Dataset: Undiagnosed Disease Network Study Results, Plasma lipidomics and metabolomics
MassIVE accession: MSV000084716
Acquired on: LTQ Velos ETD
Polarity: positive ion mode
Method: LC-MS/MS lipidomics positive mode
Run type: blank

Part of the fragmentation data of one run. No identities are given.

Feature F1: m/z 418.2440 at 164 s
m/e | Intensity
401.1380 | 100
402.2079 | 70
359.2391 | 28
275.1384 | 26
127.1597 | 18
384.2403 | 18
361.1960 | 16
293.2092 | 14
383.2949 | 14
261.0695 | 14
375.2033 | 14
373.2429 | 12
233.1668 | 11
342.2176 | 10
345.3144 | 10
337.1528 | 9
321.1843 | 9
305.2520 | 8
307.3265 | 7
331.1581 | 6
175.1104 | 6
235.1409 | 6
319.2377 | 6
123.1354 | 5
153.1490 | 5
207.1120 | 5
299.2054 | 5
277.0333 | 5

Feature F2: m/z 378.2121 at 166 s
m/e | Intensity
99.0510 | 100
360.2361 | 95
361.2195 | 92
157.0551 | 88
113.1431 | 58
141.1311 | 57
343.2245 | 53
97.1224 | 49
115.1389 | 44
123.0792 | 43
248.1566 | 39
318.1513 | 30
319.3309 | 27
359.4213 | 26
137.0654 | 21
177.0720 | 19
139.1540 | 16
301.2177 | 14
142.1120 | 14
336.2704 | 14
231.1065 | 14
219.2281 | 14
305.1708 | 13
191.2183 | 13
171.2166 | 12
155.0878 | 12
169.0809 | 12
159.0099 | 12

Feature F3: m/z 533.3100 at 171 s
m/e | Intensity
515.3459 | 100
516.2640 | 86
524.8354 | 71
473.2760 | 63
521.8807 | 38
498.3507 | 35
497.5265 | 31
459.3127 | 28
445.3319 | 23
475.2364 | 23
403.2482 | 20
480.4613 | 20
433.1896 | 18
435.1719 | 17
489.4284 | 16
457.2972 | 15
361.3625 | 14
327.1863 | 13
419.1203 | 13
415.2577 | 13
273.1981 | 12
456.1802 | 12
439.2755 | 12
307.1938 | 12
183.2038 | 11
525.4662 | 11
487.3223 | 10
339.7585 | 10

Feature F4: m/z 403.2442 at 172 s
m/e | Intensity
385.2779 | 100
386.1451 | 84
329.1073 | 67
283.1888 | 54
367.3434 | 19
343.2403 | 19
326.2411 | 17
361.3634 | 17
368.3867 | 16
359.2799 | 14
255.1796 | 12
284.3048 | 12
315.2331 | 12
357.2334 | 12
273.1465 | 10
137.0737 | 10
305.1036 | 10
271.0702 | 9
289.3610 | 8
123.1400 | 8
269.1241 | 8
287.1639 | 8
339.1988 | 7
358.2578 | 7
345.3903 | 7
197.1326 | 7
372.2205 | 7
303.2349 | 7

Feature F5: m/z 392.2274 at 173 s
m/e | Intensity
375.2517 | 100
357.2055 | 40
374.3277 | 38
113.1371 | 27
157.0459 | 24
99.0467 | 20
97.0854 | 18
149.0304 | 14
115.1280 | 13
329.2593 | 12
280.1659 | 11
111.1275 | 11
262.2053 | 8
279.2003 | 7
334.3032 | 7
332.2114 | 6
261.1045 | 6
356.2738 | 6
315.1842 | 6
150.0202 | 6
101.1236 | 6
169.0657 | 6
171.0549 | 5
333.2865 | 5
127.0918 | 5
341.2719 | 5
139.1316 | 5
153.1063 | 5

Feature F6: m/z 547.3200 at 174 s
m/e | Intensity
529.3499 | 100
530.2635 | 94
512.2509 | 55
487.2382 | 51
417.2048 | 48
489.4137 | 24
449.0916 | 20
459.2758 | 18
427.3091 | 17
503.2861 | 17
361.2481 | 16
303.2402 | 16
511.4295 | 16
265.1232 | 15
344.9014 | 14
374.0349 | 14
470.4315 | 14
387.3405 | 14
443.3382 | 13
271.1449 | 12
329.2641 | 12
343.3164 | 11
283.2279 | 11
287.2951 | 11
433.4118 | 11
359.2210 | 11
169.0900 | 10
471.2875 | 10

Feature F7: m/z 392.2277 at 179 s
m/e | Intensity
375.1855 | 100
357.1897 | 44
374.2478 | 44
113.0840 | 34
157.0733 | 29
99.0690 | 22
97.1094 | 14
123.1365 | 13
148.9429 | 12
373.3302 | 12
125.0981 | 12
356.3345 | 11
127.1682 | 11
341.2481 | 11
150.0540 | 10
111.1369 | 10
115.1452 | 9
262.2796 | 9
101.1110 | 9
280.1719 | 8
169.1277 | 8
131.1663 | 8
167.1495 | 8
384.2537 | 7
245.1734 | 6
315.2575 | 6
153.0457 | 6
329.2734 | 6

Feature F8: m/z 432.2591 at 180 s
m/e | Intensity
416.1883 | 100
415.2352 | 89
398.2670 | 20
373.2957 | 16
397.4185 | 12
370.9451 | 11
321.0522 | 11
303.2732 | 9
375.3286 | 8
387.3857 | 8
111.1521 | 8
335.2719 | 7
99.0237 | 7
345.2356 | 6
158.0206 | 6
389.3560 | 6
313.3705 | 6
369.3167 | 6
356.1159 | 6
97.0945 | 5
259.2579 | 5
127.1527 | 5
322.8895 | 5
263.2899 | 4
238.1965 | 4

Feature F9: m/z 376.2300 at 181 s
m/e | Intensity
359.1817 | 100
157.0320 | 56
341.1824 | 44
99.0506 | 37
97.0774 | 15
358.3196 | 14
299.0957 | 8
169.1295 | 8
115.1546 | 7
141.1094 | 6
113.0797 | 6
101.1148 | 6
111.1239 | 6
123.1458 | 5
316.1104 | 5
357.1814 | 4
215.1396 | 4

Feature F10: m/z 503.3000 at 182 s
m/e | Intensity
485.2767 | 100
486.3428 | 85
443.3165 | 32
373.2381 | 26
468.3348 | 26
415.2666 | 25
445.2249 | 18
459.3712 | 16
427.3036 | 16
343.2779 | 14
315.2923 | 14
467.4680 | 14
405.1388 | 13
327.3014 | 13
484.0603 | 12
361.3015 | 11
457.1445 | 11
371.3485 | 10
389.1754 | 10
383.1975 | 10
286.1525 | 10
224.9156 | 9
245.2068 | 9
227.1769 | 9
281.1893 | 8
492.3879 | 8
341.1272 | 8
177.1706 | 8

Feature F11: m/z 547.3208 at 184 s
m/e | Intensity
529.1963 | 100
530.2080 | 74
417.1341 | 62
512.2714 | 44
487.1786 | 35
459.2764 | 18
489.2832 | 18
503.2824 | 16
431.1626 | 15
449.0432 | 14
415.2681 | 13
443.2938 | 12
501.2247 | 11
289.2559 | 11
538.5615 | 11
511.2994 | 11
473.3710 | 11
267.1432 | 10
374.0161 | 10
357.2910 | 10
377.2351 | 9
123.0508 | 9
488.0996 | 9
499.3583 | 8
373.2729 | 8
299.0028 | 8
361.2867 | 8
265.1994 | 8

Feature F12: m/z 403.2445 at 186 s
m/e | Intensity
386.3085 | 100
385.2907 | 96
329.1906 | 92
283.3258 | 48
384.6547 | 26
343.2078 | 26
368.1760 | 20
345.3305 | 17
367.1490 | 16
284.2811 | 14
326.2843 | 14
315.2387 | 12
255.2402 | 11
361.2752 | 10
313.2540 | 10
271.2119 | 10
197.1980 | 9
213.0709 | 8
137.0248 | 8
357.3792 | 8
394.4771 | 8
123.0729 | 7
327.3369 | 7
97.1301 | 7
157.1996 | 7
289.2066 | 6
235.1163 | 5
273.1624 | 5

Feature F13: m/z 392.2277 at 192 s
m/e | Intensity
375.1905 | 100
357.1915 | 56
374.2320 | 40
157.0328 | 34
99.0871 | 26
113.0632 | 23
148.9273 | 22
115.0476 | 17
329.2959 | 16
280.2311 | 14
356.1305 | 13
167.1481 | 13
111.1351 | 13
123.1531 | 12
101.0702 | 12
155.1893 | 8
341.2664 | 8
141.0454 | 8
346.2433 | 8
332.2550 | 7
125.1546 | 7
171.1795 | 7
169.1802 | 7
243.1638 | 7
153.1534 | 7
131.0722 | 6
245.2537 | 6
373.3168 | 6

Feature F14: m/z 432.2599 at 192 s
m/e | Intensity
416.2867 | 100
415.2725 | 84
398.2611 | 18
373.1691 | 16
387.1003 | 10
397.2858 | 10
389.1656 | 9
111.0710 | 8
356.2955 | 7
345.2269 | 7
375.2552 | 7
99.0482 | 6
157.0414 | 6
333.2731 | 6
127.0927 | 5
260.2873 | 5
382.2060 | 5
321.0197 | 5
369.3425 | 5
207.1420 | 4
244.8214 | 4
303.1457 | 4
155.0460 | 4

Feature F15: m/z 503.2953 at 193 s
m/e | Intensity
486.3808 | 100
485.3537 | 97
468.3139 | 40
467.4099 | 25
371.2675 | 24
494.6749 | 24
457.3457 | 23
443.1919 | 19
281.2192 | 19
373.2831 | 19
445.2951 | 18
389.1365 | 15
415.3282 | 15
427.2249 | 15
458.3266 | 12
459.3340 | 11
413.3479 | 11
286.1608 | 11
285.2340 | 10
315.0734 | 10
221.1430 | 10
341.2589 | 10
299.0605 | 9
383.2545 | 9
409.3204 | 9
283.1111 | 9
345.2468 | 9
153.1528 | 8

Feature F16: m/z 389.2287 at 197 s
m/e | Intensity
371.2210 | 100
114.0441 | 50
193.8279 | 47
135.0813 | 45
107.9040 | 43
206.0780 | 41

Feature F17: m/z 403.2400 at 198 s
m/e | Intensity
385.2312 | 100
386.2841 | 96
329.1362 | 57
283.3258 | 31
343.0764 | 14
361.3503 | 12
255.1223 | 12
328.2168 | 12
326.1996 | 11
384.4037 | 10
271.0543 | 10
357.2666 | 10
368.1458 | 10
315.2971 | 9
273.1147 | 9
313.2358 | 8
367.2890 | 8
359.0347 | 8
284.2646 | 7
272.1149 | 6
169.0665 | 6
345.2191 | 6
137.0672 | 5
358.2092 | 5
213.2125 | 5
325.0970 | 5
347.1328 | 4
249.0815 | 4

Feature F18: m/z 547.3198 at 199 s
m/e | Intensity
529.2265 | 100
530.3010 | 54
417.3166 | 29
487.2153 | 22
503.1646 | 21
512.3959 | 20
489.1921 | 18
511.2658 | 18
449.2313 | 13
459.2562 | 12
123.1109 | 11
427.1854 | 10
471.2830 | 10
269.1439 | 9
374.3181 | 9
415.2240 | 9
375.2564 | 8
483.5228 | 8
303.1426 | 8
470.2900 | 8
357.2813 | 7
538.6371 | 7
385.1544 | 7
426.1982 | 6
433.3116 | 6
229.1153 | 6
500.4163 | 6
475.1948 | 6

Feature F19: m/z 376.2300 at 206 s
m/e | Intensity
359.1620 | 100
157.0035 | 49
341.1576 | 45
99.0478 | 38
358.3093 | 19
115.0431 | 9
169.1729 | 9
113.1191 | 8
123.0939 | 8
111.1001 | 6
171.1329 | 6
141.1374 | 5
299.2058 | 5
313.2540 | 5
183.0996 | 4

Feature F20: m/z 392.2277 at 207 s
m/e | Intensity
375.2075 | 100
357.1900 | 42
374.2964 | 41
113.0279 | 30
99.0457 | 26
157.1357 | 25
149.0780 | 16
115.0549 | 16
123.0448 | 15
262.2073 | 13
329.3313 | 13
101.0947 | 12
171.2135 | 11
280.2431 | 11
167.1164 | 11
315.0919 | 10
373.3482 | 10
111.0963 | 10
125.0914 | 9
332.2679 | 9
109.1029 | 9
341.2119 | 9
301.1453 | 9
169.0989 | 8
261.2417 | 8
150.0595 | 7
127.1504 | 7
141.0280 | 6

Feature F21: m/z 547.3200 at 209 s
m/e | Intensity
529.2657 | 100
530.2878 | 69
417.2251 | 48
512.0317 | 42
487.2338 | 34
489.2488 | 26
449.1801 | 22
538.4290 | 17
373.2555 | 17
471.3642 | 16
415.2197 | 16
470.2281 | 15
245.1362 | 14
427.1576 | 13
501.2092 | 13
271.1534 | 13
459.2404 | 13
515.2910 | 13
528.2560 | 12
359.1566 | 12
510.7112 | 12
447.4438 | 11
405.2234 | 11
400.8545 | 11
502.5285 | 10
255.1979 | 10
311.1949 | 10
319.0977 | 9

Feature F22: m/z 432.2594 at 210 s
m/e | Intensity
416.2480 | 100
415.3023 | 64
398.2121 | 25
373.1494 | 9
389.1791 | 9
387.3087 | 8
375.2942 | 7
127.1291 | 7
319.0288 | 7
397.2487 | 6
345.1852 | 6
303.2343 | 6
356.2369 | 5
101.1069 | 5
322.9864 | 5
313.1196 | 5
113.1160 | 5
115.1390 | 5
424.7888 | 5
153.1739 | 4
275.1537 | 4
321.3316 | 4
277.1204 | 4
391.2768 | 4

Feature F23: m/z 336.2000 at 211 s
m/e | Intensity
318.1959 | 100
319.2239 | 67
301.1693 | 31
123.1509 | 27
131.1303 | 19
276.1176 | 17
113.0713 | 15
222.1727 | 12
300.1920 | 12
230.1519 | 10
141.0588 | 10
308.2882 | 10
109.1433 | 9
317.3112 | 9
248.3040 | 8
139.1346 | 8
234.1967 | 8
274.2257 | 7
232.0479 | 7
95.1138 | 7
292.1472 | 7
169.2102 | 6
157.2049 | 6
204.1805 | 6
137.0740 | 6
294.1788 | 6
269.1228 | 6
185.0930 | 6

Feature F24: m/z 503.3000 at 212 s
m/e | Intensity
486.3651 | 100
485.3622 | 84
468.2762 | 39
373.2716 | 29
443.4197 | 29
445.2707 | 28
415.3055 | 20
484.5318 | 18
467.3937 | 18
459.2486 | 16
255.1130 | 13
357.3198 | 13
299.1547 | 13
457.3941 | 12
494.3668 | 11
494.9690 | 11
371.2497 | 11
327.3920 | 10
426.2287 | 10
221.1905 | 10
442.6559 | 9
215.1508 | 8
410.3607 | 8
133.0875 | 8
428.2696 | 8
281.0907 | 8
429.2817 | 8
197.2119 | 8

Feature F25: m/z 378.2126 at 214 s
m/e | Intensity
361.2095 | 100
157.0295 | 99
99.1277 | 85
360.4168 | 84
97.0806 | 52
343.1812 | 47
115.0991 | 43
248.1348 | 37
318.1048 | 34
141.0902 | 33
123.0589 | 31
113.0477 | 26
231.2190 | 19
125.1128 | 19
315.3749 | 18
203.1061 | 13
287.1226 | 13
320.2084 | 13
139.1413 | 12
111.0952 | 12
256.9564 | 12
109.1447 | 11
331.2829 | 11
301.1401 | 11
334.2876 | 10
290.2382 | 9
142.1357 | 9
106.9654 | 8

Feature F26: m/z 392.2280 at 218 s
m/e | Intensity
375.1695 | 100
374.3191 | 38
357.1532 | 35
113.0661 | 28
99.0833 | 25
157.1283 | 25
123.1042 | 14
97.1307 | 13
329.2458 | 13
149.1235 | 13
115.0867 | 12
125.1449 | 12
280.1834 | 12
101.0114 | 10
315.1371 | 9
169.0998 | 9
373.3143 | 9
109.1168 | 9
171.1504 | 8
127.1111 | 8
95.0962 | 8
150.0629 | 7
111.1214 | 7
332.2243 | 6
356.2585 | 6
262.2369 | 5
167.1941 | 5
325.2058 | 5

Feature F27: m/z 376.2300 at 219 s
m/e | Intensity
359.1819 | 100
341.1248 | 60
157.0592 | 60
99.0797 | 40
358.3374 | 16
169.0775 | 13
113.1091 | 10
299.1103 | 9
115.1547 | 8
111.0345 | 6
109.0882 | 6
127.0974 | 6
123.1374 | 5
325.2995 | 5
215.0386 | 5
137.1184 | 4
301.2485 | 4
101.0405 | 4

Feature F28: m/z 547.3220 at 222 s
m/e | Intensity
529.2160 | 100
530.3204 | 58
417.2174 | 33
512.3641 | 28
487.2340 | 17
459.1149 | 17
489.3593 | 15
245.2431 | 14
449.1182 | 13
470.4451 | 12
511.4899 | 11
443.3528 | 10
503.4041 | 9
485.3154 | 9
469.7814 | 8
471.3123 | 8
494.3761 | 8
299.2400 | 8
427.0847 | 7
123.0905 | 7
357.2628 | 7
359.2361 | 7
345.1514 | 6
237.1506 | 6
453.3499 | 6
538.8442 | 6
415.2566 | 6
363.2112 | 6

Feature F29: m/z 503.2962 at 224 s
m/e | Intensity
486.3003 | 100
485.3013 | 79
443.2750 | 32
415.0836 | 21
468.2476 | 20
467.2126 | 20
373.1870 | 17
492.3895 | 17
313.2637 | 14
484.3535 | 12
286.2883 | 12
445.1834 | 12
281.1844 | 10
405.1476 | 10
459.2092 | 10
427.3448 | 9
371.2753 | 8
440.3848 | 8
229.0568 | 8
429.4281 | 7
494.7328 | 7
383.2895 | 7
457.1842 | 7
441.3690 | 6
223.1385 | 6
177.2275 | 6
255.1294 | 6
318.2746 | 6

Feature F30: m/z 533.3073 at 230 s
m/e | Intensity
515.2511 | 100
524.9581 | 72
516.2549 | 64
473.3652 | 41
498.2490 | 32
403.1787 | 29
475.1603 | 26
521.8937 | 19
456.3413 | 14
445.3199 | 14
497.3680 | 14
471.3356 | 13
255.1663 | 13
457.3441 | 13
459.3195 | 12
123.0681 | 11
435.0288 | 11
472.7019 | 10
402.4162 | 9
413.2755 | 9
377.2025 | 9
273.2776 | 9
419.1345 | 9
401.3361 | 9
433.2328 | 9
360.2551 | 8
389.2004 | 8
439.2555 | 8

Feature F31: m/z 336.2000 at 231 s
m/e | Intensity
318.2588 | 100
319.1548 | 66
301.1602 | 28
115.1311 | 18
300.1728 | 17
131.1188 | 15
157.1798 | 14
290.2342 | 13
123.1578 | 12
111.0485 | 11
99.1057 | 11
189.1078 | 9
278.2951 | 8
206.1860 | 8
251.2334 | 7
164.2059 | 7
159.1018 | 6
276.2333 | 6
277.1690 | 6
261.2021 | 6
113.0954 | 6
259.3109 | 6
95.0175 | 6
239.2614 | 5
125.1661 | 5
151.1906 | 5
294.2749 | 5
273.2339 | 5

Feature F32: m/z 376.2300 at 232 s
m/e | Intensity
359.0751 | 100
157.0671 | 50
341.1488 | 41
99.0489 | 37
113.0728 | 11
111.1388 | 8
169.1281 | 8
171.2047 | 8
299.0948 | 6
141.0596 | 5
301.1285 | 5
340.1873 | 5
109.0747 | 5
101.1303 | 5
123.0616 | 4
357.3103 | 4

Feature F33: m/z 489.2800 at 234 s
m/e | Intensity
472.2174 | 100
471.2733 | 87
480.8401 | 60
454.2603 | 34
443.3618 | 17
429.2578 | 16
470.3909 | 13
412.4415 | 11
453.2517 | 10
299.2148 | 10
445.1686 | 10
123.0905 | 10
401.2788 | 8
431.1908 | 8
438.2880 | 8
359.1637 | 8
369.1662 | 7
254.9737 | 7
271.1502 | 7
415.2559 | 7
385.2147 | 7
373.2298 | 6
139.0074 | 6
410.9252 | 6
391.2422 | 6
169.1442 | 6
170.1101 | 6
283.3027 | 5

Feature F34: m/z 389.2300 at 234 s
m/e | Intensity
127.0756 | 100
121.1013 | 86
123.0812 | 60
175.9315 | 56
149.1320 | 55
127.8251 | 51
262.1467 | 50
97.0645 | 48
215.9702 | 46
109.1088 | 46
289.9403 | 45
178.0302 | 45
135.0153 | 45

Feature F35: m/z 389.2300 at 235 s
m/e | Intensity
372.1777 | 100
371.1936 | 62
353.2574 | 12
329.2593 | 10
354.2162 | 9
343.2306 | 8
345.0455 | 8
278.9859 | 7
291.2543 | 7
123.0851 | 6
361.2101 | 6
331.1178 | 5
301.2280 | 5
115.0929 | 4

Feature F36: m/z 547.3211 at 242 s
m/e | Intensity
529.3411 | 100
530.2774 | 72
417.1620 | 43
512.2727 | 36
487.2622 | 22
489.3364 | 22
459.3322 | 14
447.3171 | 12
501.3388 | 12
449.0417 | 11
427.2149 | 10
361.2342 | 10
269.1862 | 10
401.2932 | 9
345.2066 | 9
343.2063 | 9
168.9607 | 8
181.1535 | 8
359.0717 | 8
485.5363 | 8
309.0924 | 8
285.0701 | 7
211.2639 | 7
362.3029 | 7
327.2665 | 7
453.2911 | 7
443.3312 | 7
511.3267 | 7

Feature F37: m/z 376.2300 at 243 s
m/e | Intensity
359.1307 | 100
157.0072 | 60
341.0764 | 54
98.9994 | 42
358.2820 | 21
97.0552 | 21
113.1288 | 11
299.1531 | 8
123.1066 | 7
171.0750 | 7
141.1865 | 7
115.0480 | 7
101.0806 | 7
168.9070 | 6
111.0816 | 6
125.1643 | 4

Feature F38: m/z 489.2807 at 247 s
m/e | Intensity
471.2103 | 100
472.2647 | 88
480.8369 | 52
454.2835 | 27
429.1505 | 25
359.2240 | 17
431.3174 | 13
445.3100 | 13
401.1623 | 13
443.2197 | 13
255.1289 | 10
123.0456 | 9
412.1701 | 9
453.1432 | 8
170.0474 | 7
270.1847 | 7
377.2716 | 7
137.1362 | 7
211.1471 | 7
395.1768 | 7
415.2659 | 7
358.2060 | 6
305.1411 | 6
311.1851 | 6
329.2124 | 6
153.1108 | 6
375.2920 | 6
345.1463 | 6

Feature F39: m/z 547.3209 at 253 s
m/e | Intensity
529.2784 | 100
530.3504 | 86
512.3032 | 36
417.2709 | 35
487.2321 | 28
547.3134 | 25
511.1904 | 18
489.3056 | 13
538.5601 | 13
447.2528 | 13
470.3779 | 12
488.4071 | 11
501.3521 | 11
473.3770 | 11
245.1672 | 11
503.3979 | 10
359.2310 | 10
300.2014 | 10
471.3321 | 10
361.9863 | 10
453.3002 | 9
459.4401 | 9
433.2578 | 9
289.1715 | 9
303.1693 | 9
427.2372 | 9
465.3576 | 9
472.3816 | 8

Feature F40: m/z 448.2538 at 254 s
m/e | Intensity
431.2312 | 100
413.1471 | 38
430.4551 | 38
318.1887 | 29
169.0415 | 29
97.0451 | 20
371.1526 | 19
115.0434 | 18
157.0359 | 17
123.1145 | 15
99.0603 | 15
111.1355 | 14
141.0456 | 13
109.0691 | 13
381.3813 | 10
301.1867 | 10
397.1523 | 10
113.0935 | 9
187.1079 | 9
125.0732 | 8
388.2537 | 8
137.1518 | 8
204.1200 | 8
101.0764 | 8
243.0382 | 7
403.2636 | 7
165.1729 | 7
139.0775 | 7

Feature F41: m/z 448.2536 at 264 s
m/e | Intensity
431.2271 | 100
413.1410 | 50
430.4363 | 38
318.2300 | 32
169.1075 | 29
371.2024 | 23
99.1024 | 19
115.0431 | 19
97.0992 | 18
113.0438 | 17
123.0965 | 16
109.0791 | 14
141.1248 | 13
429.3780 | 12
157.1328 | 11
204.2195 | 11
229.2617 | 9
139.0916 | 8
381.3177 | 8
187.0750 | 8
125.0864 | 8
137.1448 | 7
301.1723 | 7
143.0500 | 6
403.1124 | 6
395.1096 | 6
319.1289 | 6
203.1339 | 5

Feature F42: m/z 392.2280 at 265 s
m/e | Intensity
375.1960 | 100
374.3304 | 48
357.2830 | 29
99.0481 | 29
157.0699 | 25
97.0315 | 24
113.0905 | 20
149.0965 | 17
280.2657 | 15
341.0896 | 14
262.2570 | 13
115.0775 | 11
332.3046 | 10
329.2351 | 10
109.0725 | 10
171.1037 | 9
279.1467 | 9
123.1201 | 9
141.1559 | 8
167.1494 | 8
125.1509 | 8
150.1098 | 8
373.3411 | 8
315.2967 | 8
139.0744 | 8
101.1253 | 7
127.1319 | 7
185.1481 | 7

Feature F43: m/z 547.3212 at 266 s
m/e | Intensity
529.3870 | 100
530.2396 | 70
417.2989 | 35
512.2543 | 32
487.3462 | 22
528.7109 | 20
459.2686 | 15
489.3519 | 13
494.1493 | 12
123.1108 | 12
449.1180 | 10
501.1961 | 10
288.9390 | 10
416.2426 | 9
473.2951 | 9
343.3231 | 8
300.1813 | 8
281.2103 | 8
373.2206 | 8
511.1389 | 8
503.4418 | 7
285.1285 | 7
502.5888 | 7
313.2556 | 7
195.0246 | 7
221.1242 | 7
427.3104 | 6
359.2954 | 6

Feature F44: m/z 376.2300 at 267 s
m/e | Intensity
359.1850 | 100
157.0546 | 48
341.1761 | 42
99.0753 | 35
358.4016 | 19
97.0975 | 15
113.0476 | 10
114.9824 | 8
141.1863 | 8
123.1425 | 8
169.1153 | 8
299.1381 | 7
301.2409 | 4
109.1242 | 4
195.1946 | 4

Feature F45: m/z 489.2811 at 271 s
m/e | Intensity
471.3330 | 100
472.3140 | 92
480.7976 | 71
470.5020 | 25
429.1712 | 25
453.2470 | 20
454.2909 | 19
401.2941 | 16
431.2365 | 16
445.2149 | 14
359.1866 | 12
443.1285 | 10
377.1329 | 10
411.2672 | 9
436.5038 | 8
328.2605 | 8
369.1962 | 7
327.2721 | 7
123.0914 | 7
169.0546 | 7
415.1781 | 6
271.0902 | 6
384.9699 | 6
414.0768 | 6
319.3089 | 6
293.0833 | 5
447.1826 | 5
215.2244 | 5

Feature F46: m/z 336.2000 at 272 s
m/e | Intensity
318.2289 | 100
319.1761 | 79
115.1312 | 26
99.0162 | 23
301.1212 | 21
248.2836 | 21
113.1365 | 20
123.1278 | 20
101.1263 | 18
276.2347 | 16
137.1256 | 15
278.0309 | 15
131.0187 | 15
290.1836 | 15
97.0984 | 14
222.1242 | 12
243.0606 | 11
155.0657 | 11
300.0143 | 10
204.1107 | 10
157.0953 | 9
191.1715 | 9
169.1418 | 9
215.1157 | 8
292.2583 | 8
259.1748 | 8
317.3266 | 7
223.0663 | 7

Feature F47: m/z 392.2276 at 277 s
m/e | Intensity
375.2291 | 100
374.3021 | 61
357.2280 | 46
113.0925 | 33
157.1210 | 31
99.0702 | 24
97.0849 | 23
262.2223 | 18
149.1073 | 14
332.1939 | 14
127.1309 | 14
341.2826 | 14
215.2004 | 13
280.1568 | 13
141.0724 | 13
123.0785 | 13
169.0918 | 12
329.3054 | 12
115.1155 | 11
171.0825 | 10
356.1626 | 8
101.1109 | 8
150.1641 | 8
153.1588 | 8
325.2515 | 7
137.0353 | 7
143.0346 | 7
279.3016 | 7

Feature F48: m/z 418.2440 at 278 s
m/e | Intensity
123.0803 | 100
99.0434 | 65
137.0962 | 65
113.0592 | 65
145.9205 | 56
121.9630 | 53
401.2762 | 53
106.9077 | 51
325.0002 | 47
219.2030 | 46
95.9109 | 46
113.9559 | 40

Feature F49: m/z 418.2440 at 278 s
m/e | Intensity
401.3394 | 100
402.1681 | 63
359.2025 | 26
275.2393 | 21
361.2487 | 21
373.1751 | 16
384.2614 | 16
400.4711 | 14
331.2098 | 14
127.1136 | 13
293.1830 | 13
383.2938 | 13
410.6970 | 12
342.2259 | 8
163.1867 | 8
391.3169 | 8
377.1763 | 8
375.1923 | 7
357.4238 | 7
363.2142 | 7
231.1717 | 7
337.1793 | 6
114.0565 | 6
113.0509 | 6
123.1371 | 6
211.2176 | 5
156.9594 | 5
111.1481 | 5

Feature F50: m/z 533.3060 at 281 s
m/e | Intensity
515.2606 | 100
516.3889 | 75
524.9074 | 52
473.2558 | 42
498.3163 | 33
403.2933 | 32
475.3793 | 26
445.3329 | 22
497.3651 | 15
435.2769 | 13
489.4122 | 12
123.1301 | 11
471.4200 | 11
456.2529 | 11
480.8657 | 11
363.0242 | 10
487.4602 | 10
439.3438 | 10
521.8182 | 10
345.2800 | 10
375.3454 | 9
457.8376 | 9
401.2979 | 8
195.0706 | 8
429.2108 | 8
433.3597 | 8
469.2762 | 8
313.1678 | 8

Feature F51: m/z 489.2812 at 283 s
m/e | Intensity
471.3353 | 100
472.3532 | 91
480.7196 | 75
431.2221 | 29
454.3342 | 20
359.2266 | 19
443.4103 | 18
429.2991 | 18
453.3224 | 15
401.2858 | 13
377.6779 | 12
414.2963 | 11
470.5718 | 11
357.1921 | 10
427.4144 | 9
283.1549 | 8
299.2262 | 8
181.0613 | 7
442.7078 | 7
341.2752 | 7
436.4739 | 7
335.2213 | 7
375.2909 | 7
389.3076 | 7
445.1906 | 7
213.1491 | 7
285.0900 | 7
261.2128 | 7
